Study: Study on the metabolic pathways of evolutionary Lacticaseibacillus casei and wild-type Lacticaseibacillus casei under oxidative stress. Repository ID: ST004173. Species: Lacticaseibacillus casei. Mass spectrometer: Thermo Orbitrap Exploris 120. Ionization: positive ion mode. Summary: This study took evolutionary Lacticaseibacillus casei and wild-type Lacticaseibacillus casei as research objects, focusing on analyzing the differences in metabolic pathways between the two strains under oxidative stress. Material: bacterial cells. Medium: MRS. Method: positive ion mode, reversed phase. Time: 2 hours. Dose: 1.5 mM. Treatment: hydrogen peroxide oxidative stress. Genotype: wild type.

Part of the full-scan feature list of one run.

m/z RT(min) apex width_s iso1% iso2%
556.308 3.75 3.8e6 3 - -
407.280 3.75 3.3e6 2 47 -
431.191 3.75 3.2e6 1 - -
572.275 3.75 2.9e6 3 50 -
91.610 3.75 2.5e6 2 - -
571.773 3.75 2.3e6 3 - -
389.181 3.75 2.1e6 2 - -
573.277 3.75 2.0e6 3 77 -
627.352 3.75 1.2e7 3 28 8
415.224 3.75 8.4e6 2 51 -
245.186 3.75 4.4e6 4 - -
314.179 3.75 3.1e6 3 36 -
814.457 3.75 3.0e6 2 47 -
449.291 3.75 2.5e6 2 - -
594.313 3.75 2.0e6 2 - -
486.285 3.75 1.2e7 3 47 -
829.441 3.75 5.5e6 2 54 -
204.123 3.75 3.9e6 3 - -
594.287 3.75 3.4e6 2 65 -
692.350 3.75 3.2e6 2 39 -
593.785 3.75 2.9e6 2 - -
303.191 3.75 2.8e6 2 - -
579.831 3.75 2.3e6 3 - -
129.091 3.75 2.3e6 2 - -
345.201 3.76 1.2e7 2 30 -
689.396 3.76 1.1e7 2 35 -
650.433 3.76 7.6e6 2 44 -
586.834 3.76 7.4e6 3 63 -
578.321 3.76 5.3e6 2 59 -
595.290 3.76 3.2e6 3 46 -
711.377 3.76 2.3e6 2 - -
406.764 3.76 9.6e6 2 41 -
403.740 3.76 9.2e6 2 - -
445.750 3.76 8.2e6 2 77 -
395.226 3.76 6.2e6 2 42 -
851.485 3.77 1.0e7 2 34 -
608.847 3.77 9.9e6 2 65 -
812.523 3.77 9.5e6 2 41 -
516.812 3.77 7.5e6 3 50 -
437.237 3.77 7.3e6 2 44 -
448.775 3.77 7.2e6 1 46 -
318.673 3.77 4.6e6 2 - -
623.356 3.77 4.6e6 3 57 -
494.798 3.77 4.3e6 4 - -
896.544 3.77 4.2e6 2 52 -
496.277 3.77 3.9e6 3 37 -
873.467 3.77 3.2e6 2 44 -
353.715 3.77 2.8e6 3 36 -
429.293 3.77 2.6e6 1 - -
601.844 3.77 2.1e6 6 - -
194.081 3.77 9.1e6 2 - -
789.446 3.77 6.3e6 2 42 -
525.325 3.77 4.5e6 3 55 -
608.318 3.77 2.3e6 2 - -
166.086 3.77 2.2e6 2 - -
600.333 3.78 6.8e6 2 55 -
616.301 3.78 3.8e6 2 49 -
265.097 3.78 3.7e6 2 - -
617.303 3.78 3.7e6 2 56 -
615.799 3.78 3.0e6 2 63 69
504.338 3.78 3.0e6 3 - -
325.204 3.78 1.1e7 2 37 -
671.382 3.78 3.7e6 3 - -
653.339 3.78 2.6e6 3 - -
209.128 3.78 1.9e6 3 - -
649.401 3.79 1.4e7 2 - -
479.302 3.79 1.3e7 2 47 -
513.287 3.79 1.3e7 2 58 -
630.861 3.79 9.9e6 3 77 -
425.753 3.79 8.9e6 2 - -
428.778 3.79 8.4e6 2 32 -
547.337 3.79 7.8e6 3 50 -
467.763 3.79 6.7e6 2 37 -
470.789 3.79 6.7e6 1 - -
733.422 3.79 6.6e6 2 25 -
694.459 3.79 6.0e6 2 41 -
473.276 3.79 5.6e6 2 - -
70.374 3.79 5.4e6 1 - -
638.315 3.79 5.0e6 2 42 -
333.717 3.79 3.8e6 2 - -
637.812 3.79 3.7e6 2 56 66
833.472 3.79 3.2e6 2 58 -
917.492 3.79 2.3e6 1 - -
74.048 3.79 2.0e6 2 - -
530.813 3.79 1.4e7 3 - -
538.825 3.79 9.2e6 3 69 -
811.490 3.79 7.2e6 2 41 -
375.728 3.79 6.7e6 2 35 -
622.350 3.79 6.5e6 3 61 -
895.511 3.79 6.3e6 2 39 -
417.239 3.79 5.2e6 2 - -
459.250 3.79 5.0e6 2 52 -
856.549 3.79 4.5e6 2 49 -
70.430 3.79 4.3e6 1 - -
639.317 3.79 3.7e6 3 66 -
667.883 3.79 2.0e6 4 - -
569.853 3.80 4.3e6 2 48 -
898.518 3.80 2.9e6 1 - -
645.870 3.80 2.7e6 5 - -
72.876 3.80 2.0e6 1 - -
652.874 3.80 1.1e7 3 74 -
70.375 3.80 1.1e7 2 - -
70.430 3.80 6.3e6 2 - -
72.820 3.80 5.1e6 1 - -
661.330 3.80 4.0e6 3 70 -
659.826 3.80 3.9e6 2 106 -
71.376 3.80 2.8e6 3 - -
355.730 3.81 1.2e7 2 31 -
459.305 3.81 1.0e7 2 45 -
693.428 3.81 7.7e6 2 - -
501.316 3.81 7.4e6 1 59 -
450.791 3.81 6.4e6 1 35 -
364.243 3.81 5.3e6 2 - -
489.776 3.81 4.9e6 2 56 -
447.766 3.81 4.6e6 2 - -
71.321 3.81 4.1e6 3 - -
73.766 3.81 3.9e6 1 - -
548.364 3.81 3.8e6 2 - -
855.516 3.81 3.5e6 2 - -
72.266 3.81 3.5e6 3 - -
481.263 3.81 3.5e6 2 60 -
492.803 3.81 3.2e6 2 - -
900.575 3.81 3.0e6 2 - -
738.485 3.81 3.0e6 2 42 -
311.139 3.81 2.9e6 3 - -
70.486 3.81 2.6e6 3 - -
72.322 3.81 2.2e6 2 - -
939.537 3.81 2.0e6 2 - -
560.838 3.81 1.4e7 3 64 -
794.474 3.81 8.6e6 3 39 -
397.741 3.81 8.5e6 2 56 -
644.360 3.81 8.0e6 2 61 -
569.352 3.81 7.3e6 3 28 -
72.876 3.81 6.8e6 1 - -
956.564 3.81 6.6e6 2 48 -
439.253 3.81 3.9e6 2 - -
430.243 3.81 3.9e6 2 - -
653.877 3.81 3.7e6 4 - -
715.408 3.81 2.9e6 2 - -
821.440 3.82 1.4e7 2 54 14
72.821 3.82 1.0e7 2 - -
75.266 3.82 5.4e6 2 - -
683.343 3.82 4.1e6 3 66 -
777.448 3.82 3.4e6 3 - -
73.822 3.82 2.8e6 3 - -
74.768 3.82 2.2e6 3 - -
674.887 3.82 1.4e7 3 74 -
591.364 3.82 1.2e7 3 58 -
666.373 3.82 7.8e6 2 81 -
75.322 3.82 6.2e6 1 - -
73.766 3.82 4.1e6 2 - -
74.712 3.82 3.8e6 3 - -
213.160 3.82 2.7e6 2 - -
72.932 3.82 2.7e6 2 - -
75.266 3.82 9.7e6 2 - -
452.267 3.82 5.5e6 3 - -
208.097 3.82 5.3e6 2 - -
481.318 3.82 5.2e6 2 63 -
523.329 3.82 4.3e6 1 52 -
681.838 3.82 3.9e6 3 130 -
705.356 3.82 3.8e6 2 59 -
77.158 3.82 3.4e6 3 - -
76.212 3.82 3.3e6 1 - -
77.712 3.82 3.3e6 1 - -
457.943 3.82 3.1e6 2 - -
76.268 3.82 2.7e6 3 - -
75.378 3.82 2.3e6 2 - -
77.214 3.82 2.2e6 3 - -
585.329 3.82 2.1e6 1 - -
461.266 3.82 2.1e6 2 - -
698.407 3.82 2.0e6 3 - -
696.900 3.83 1.4e7 3 64 -
469.779 3.83 3.4e6 2 - -
763.898 3.83 2.5e6 3 93 -
360.708 3.83 2.0e6 4 - -
754.480 3.83 1.5e7 2 42 -
411.240 3.83 1.4e7 2 45 -
377.743 3.83 1.0e7 2 33 -
419.754 3.83 8.4e6 2 43 -
916.569 3.83 6.9e6 2 45 -
138.055 3.83 6.6e6 2 - -
838.501 3.83 6.3e6 2 42 -
120.044 3.83 4.4e6 2 - -
643.848 3.83 3.3e6 2 - -
737.452 3.83 3.2e6 3 - -
703.851 3.83 2.8e6 2 - -
593.842 3.83 2.4e6 3 - -
511.790 3.83 2.3e6 2 - -
689.895 3.83 2.2e6 5 - -
503.276 3.83 2.0e6 2 - -
613.378 3.84 1.3e7 3 73 -
77.712 3.84 7.8e6 2 - -
688.386 3.84 7.5e6 3 73 -
386.257 3.84 6.6e6 2 35 -
710.399 3.84 6.5e6 3 72 -
614.303 3.84 5.9e6 3 34 -
77.768 3.84 5.8e6 1 - -
696.436 3.84 5.1e6 5 27 -
340.209 3.84 3.9e6 4 - -
79.604 3.84 3.8e6 3 - -
